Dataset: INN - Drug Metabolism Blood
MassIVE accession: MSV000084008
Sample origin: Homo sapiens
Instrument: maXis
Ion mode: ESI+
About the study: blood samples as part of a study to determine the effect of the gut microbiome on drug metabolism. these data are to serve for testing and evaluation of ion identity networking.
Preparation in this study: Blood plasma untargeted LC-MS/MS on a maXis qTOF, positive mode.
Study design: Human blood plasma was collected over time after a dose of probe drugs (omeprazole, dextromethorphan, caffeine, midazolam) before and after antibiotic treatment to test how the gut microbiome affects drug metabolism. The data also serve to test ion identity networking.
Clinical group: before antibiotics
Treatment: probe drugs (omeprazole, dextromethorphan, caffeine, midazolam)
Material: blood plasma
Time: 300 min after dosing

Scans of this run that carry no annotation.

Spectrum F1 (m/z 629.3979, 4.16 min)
89.063 9%
133.088 7%
178.117 8%
296.939 7%
303.307 7%
312.899 8%
363.239 7%
405.222 7%
437.336 7%
450.324 6%
455.343 10%
461.946 10%
539.385 6%
546.754 6%
550.637 7%
567.969 7%
578.885 7%
585.247 8%
586.087 8%
605.188 7%
627.432 11%
629.395 100%

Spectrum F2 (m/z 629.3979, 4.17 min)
161.115 9%
228.174 7%
233.149 14%
235.118 12%
258.237 8%
271.124 14%
322.783 8%
343.729 9%
398.905 9%
408.766 7%
439.282 12%
502.982 8%
507.266 9%
534.989 11%
558.173 18%
567.894 8%
573.172 7%
593.352 8%
594.153 11%
611.240 8%
626.257 8%
629.393 100%

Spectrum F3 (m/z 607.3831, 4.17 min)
91.074 13%
107.964 10%
154.059 9%
158.988 16%
205.140 10%
216.912 9%
270.112 9%
292.229 14%
297.952 12%
299.183 10%
319.022 12%
422.858 10%
449.005 12%
470.232 11%
522.920 13%
523.570 13%
524.200 11%
541.086 12%
554.197 10%
576.126 11%
605.425 12%
607.381 100%

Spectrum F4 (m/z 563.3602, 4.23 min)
131.956 7%
159.083 10%
173.114 9%
226.051 9%
263.884 16%
279.236 7%
317.074 9%
389.204 9%
446.718 6%
468.770 11%
486.497 8%
493.100 9%
502.877 8%
506.108 6%
518.857 7%
519.186 6%
526.314 8%
526.813 11%
543.331 9%
544.332 6%
560.350 9%
563.358 100%

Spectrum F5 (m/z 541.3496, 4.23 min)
90.998 6%
104.106 45%
115.076 7%
167.062 6%
184.075 100%
201.127 5%
253.269 7%
369.225 9%
417.004 6%
417.194 6%
425.770 7%
449.977 8%
472.890 8%
483.258 6%
489.294 11%
491.823 9%
503.678 6%
526.324 11%
527.348 10%
536.775 7%
538.360 13%
541.347 54%

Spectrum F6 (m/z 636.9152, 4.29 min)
117.962 10%
133.065 13%
205.140 16%
227.118 12%
241.029 14%
263.193 17%
278.195 16%
288.938 11%
367.000 10%
373.894 11%
376.823 15%
379.986 10%
395.274 10%
454.872 10%
471.306 14%
475.075 12%
498.892 10%
552.623 11%
622.005 11%
630.014 10%
635.046 13%
636.913 100%

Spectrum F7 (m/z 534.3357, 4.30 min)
85.065 11%
99.984 12%
179.101 15%
265.261 11%
319.223 8%
325.801 10%
330.837 10%
335.853 12%
338.850 6%
396.991 13%
418.809 9%
422.774 10%
431.198 12%
431.276 14%
432.805 7%
436.786 10%
449.680 13%
452.849 10%
483.276 12%
517.291 10%
524.802 8%
534.335 100%

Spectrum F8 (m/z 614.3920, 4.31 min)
85.069 9%
101.095 10%
133.091 6%
197.109 11%
210.907 8%
287.143 6%
333.232 7%
379.457 11%
463.488 17%
476.917 11%
480.195 7%
496.181 10%
498.145 13%
507.313 9%
515.548 7%
556.002 13%
558.163 22%
560.277 10%
575.741 9%
609.083 8%
612.716 7%
614.390 100%

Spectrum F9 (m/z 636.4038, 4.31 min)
89.059 7%
172.105 12%
184.926 7%
242.846 6%
293.964 10%
371.233 7%
384.885 6%
388.218 8%
414.920 7%
418.147 11%
467.320 12%
491.262 8%
506.079 7%
511.049 6%
560.265 13%
572.492 8%
572.925 6%
592.523 14%
611.639 10%
616.118 9%
633.319 7%
636.408 100%

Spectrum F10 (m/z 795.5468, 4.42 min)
287.956 6%
371.245 9%
499.334 6%
525.232 10%
538.226 6%
539.221 8%
575.111 7%
584.276 6%
622.384 12%
627.853 6%
663.729 10%
674.739 6%
685.015 8%
688.706 8%
700.618 8%
701.545 10%
733.278 6%
735.880 6%
745.424 9%
767.833 9%
791.602 6%
795.536 100%

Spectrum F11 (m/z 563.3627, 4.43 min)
184.024 7%
219.085 5%
270.862 9%
281.100 8%
339.760 7%
381.262 11%
390.739 5%
413.147 7%
414.651 7%
429.753 7%
493.735 6%
494.010 6%
499.297 9%
504.585 5%
507.657 7%
518.298 10%
521.815 9%
561.219 7%
563.357 100%

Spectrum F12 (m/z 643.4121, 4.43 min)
89.059 10%
117.091 14%
161.119 9%
183.175 7%
205.135 8%
263.095 8%
263.878 8%
307.095 10%
386.289 9%
416.686 11%
462.742 8%
510.811 11%
519.238 9%
533.681 7%
565.622 10%
566.366 8%
576.783 10%
594.615 7%
611.303 8%
622.059 12%
641.057 10%
643.411 100%

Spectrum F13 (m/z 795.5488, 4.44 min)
83.021 11%
201.149 8%
285.198 8%
397.141 12%
497.009 8%
504.891 12%
528.666 7%
548.257 8%
591.235 10%
604.618 10%
623.119 7%
650.779 11%
665.958 9%
669.726 10%
707.962 7%
735.914 9%
762.423 8%
770.552 8%
783.407 10%
787.395 16%
793.504 8%
795.552 100%

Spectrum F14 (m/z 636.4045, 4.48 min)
87.040 9%
173.159 8%
226.864 7%
239.161 8%
296.149 7%
338.237 6%
364.689 10%
368.240 7%
443.178 7%
454.246 7%
492.990 6%
495.245 12%
545.698 7%
561.010 9%
569.726 6%
589.766 7%
593.886 7%
607.604 8%
612.299 7%
619.312 7%
634.654 9%
636.404 100%

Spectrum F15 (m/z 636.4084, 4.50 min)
101.095 12%
104.083 9%
148.102 9%
153.121 12%
156.124 8%
159.135 10%
228.145 12%
235.154 14%
341.116 11%
341.146 10%
348.162 13%
361.058 9%
433.708 9%
467.292 14%
478.194 9%
509.117 11%
522.302 11%
532.203 11%
589.907 9%
618.738 11%
629.904 10%
636.406 100%

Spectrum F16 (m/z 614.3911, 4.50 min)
125.098 10%
129.090 13%
148.006 12%
157.105 10%
201.126 21%
299.139 8%
300.285 7%
327.788 11%
337.229 9%
474.657 8%
489.152 8%
489.242 10%
515.040 9%
519.132 12%
528.364 9%
528.731 9%
534.422 14%
571.266 9%
587.596 8%
595.032 10%
612.234 9%
614.392 100%

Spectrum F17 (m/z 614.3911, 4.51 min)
103.074 9%
115.964 14%
121.088 9%
157.087 14%
171.121 18%
209.121 14%
216.126 12%
217.142 11%
234.158 11%
249.810 10%
309.194 15%
372.980 12%
450.200 11%
478.262 9%
486.141 10%
520.203 12%
531.269 12%
532.410 10%
543.392 10%
544.773 9%
565.846 12%
614.391 100%

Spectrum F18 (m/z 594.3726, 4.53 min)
87.073 10%
89.058 11%
101.095 10%
129.095 10%
145.102 12%
184.073 100%
185.078 18%
195.141 16%
199.995 10%
275.200 8%
287.194 9%
309.124 9%
411.931 8%
455.008 11%
489.098 12%
489.717 13%
494.293 8%
509.001 10%
572.196 10%
574.324 10%
592.393 74%
594.377 70%

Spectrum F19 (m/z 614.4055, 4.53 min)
132.982 76%
158.977 90%
239.089 56%
265.013 68%
281.145 100%
298.027 68%
341.205 76%
357.152 59%
358.135 80%
359.270 78%
393.723 59%
425.754 85%
455.069 76%
478.668 59%
538.869 73%
548.649 59%
558.298 51%
559.886 78%
576.292 66%
586.089 63%
599.248 68%
611.903 93%

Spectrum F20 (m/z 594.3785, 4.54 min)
184.073 100%
185.084 8%
191.127 6%
204.912 6%
252.017 12%
261.045 6%
299.046 6%
301.152 12%
314.065 7%
337.270 12%
364.167 7%
464.682 7%
491.142 7%
503.327 7%
512.938 7%
523.239 8%
537.098 7%
539.368 7%
554.089 6%
569.249 6%
592.380 71%
594.374 82%

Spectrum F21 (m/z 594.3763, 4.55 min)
86.094 8%
147.117 8%
163.151 8%
184.074 96%
185.077 25%
269.747 6%
325.130 7%
332.078 9%
337.273 7%
347.787 7%
361.822 6%
375.232 8%
394.678 8%
464.669 7%
484.356 7%
523.286 7%
562.250 8%
570.247 8%
570.478 11%
591.354 7%
592.377 46%
594.375 100%

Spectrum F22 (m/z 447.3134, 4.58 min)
99.042 5%
147.119 11%
161.132 9%
215.182 6%
243.053 6%
247.113 7%
255.166 5%
255.211 47%
256.215 17%
260.799 6%
272.165 5%
273.222 77%
274.224 29%
327.177 8%
381.216 6%
404.164 5%
427.208 10%
429.301 6%
429.321 8%
442.198 5%
444.256 9%
447.309 100%

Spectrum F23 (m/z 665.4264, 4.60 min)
87.053 8%
159.136 7%
161.115 11%
249.172 10%
296.207 12%
366.223 10%
371.220 8%
376.259 11%
391.244 6%
394.919 7%
415.829 12%
480.953 8%
553.695 10%
554.183 10%
574.825 12%
604.100 6%
622.027 31%
623.018 7%
630.205 7%
631.355 6%
663.466 14%
665.427 100%

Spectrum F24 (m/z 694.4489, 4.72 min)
115.074 11%
149.097 12%
166.011 12%
171.115 13%
179.114 10%
184.079 24%
247.126 10%
321.207 9%
353.229 11%
433.232 9%
444.352 11%
482.691 9%
517.283 9%
518.235 10%
555.103 13%
560.660 12%
602.031 10%
671.635 12%
673.495 15%
683.226 16%
692.379 9%
694.443 100%

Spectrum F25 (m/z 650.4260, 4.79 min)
158.967 19%
175.130 9%
184.082 19%
248.910 9%
295.794 16%
335.310 7%
343.210 10%
345.191 9%
381.178 9%
443.087 8%
453.019 16%
507.660 7%
515.241 8%
547.181 10%
548.158 11%
551.285 11%
594.874 9%
605.128 9%
646.899 11%
648.380 10%
648.624 8%
650.422 100%

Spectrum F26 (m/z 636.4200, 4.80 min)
133.080 4%
184.073 100%
542.530 4%
633.248 5%
633.457 4%
634.389 4%
634.420 5%
636.419 47%

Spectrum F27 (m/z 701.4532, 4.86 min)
115.114 7%
158.992 7%
159.140 7%
184.073 40%
185.073 8%
215.143 9%
279.180 9%
328.973 7%
359.203 10%
439.353 7%
472.502 6%
473.666 6%
546.386 7%
577.841 6%
625.264 7%
644.011 15%
656.948 8%
663.366 6%
698.981 8%
699.402 6%
699.492 7%
701.451 100%

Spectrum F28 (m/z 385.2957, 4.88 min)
77.007 13%
152.987 10%
234.896 8%
239.236 9%
249.234 8%
259.909 8%
271.152 9%
319.321 10%
325.332 7%
342.322 5%
346.803 5%
367.260 7%
383.345 6%
385.291 100%

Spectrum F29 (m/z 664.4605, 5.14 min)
105.072 6%
177.112 5%
184.073 100%
185.074 5%
237.173 7%
241.030 5%
270.102 5%
284.828 7%
335.232 7%
368.175 5%
374.190 5%
486.713 5%
503.302 5%
512.329 5%
522.832 5%
548.775 5%
614.619 6%
621.616 5%
621.977 5%
622.032 14%
662.470 6%
664.454 85%

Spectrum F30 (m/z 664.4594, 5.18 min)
76.071 9%
184.074 65%
185.076 21%
198.022 10%
216.060 10%
281.172 8%
307.115 8%
311.282 10%
329.064 8%
337.741 8%
350.263 10%
359.212 9%
362.174 12%
369.148 10%
375.408 8%
386.861 9%
430.262 8%
469.079 9%
643.587 13%
652.877 12%
662.442 12%
664.463 100%
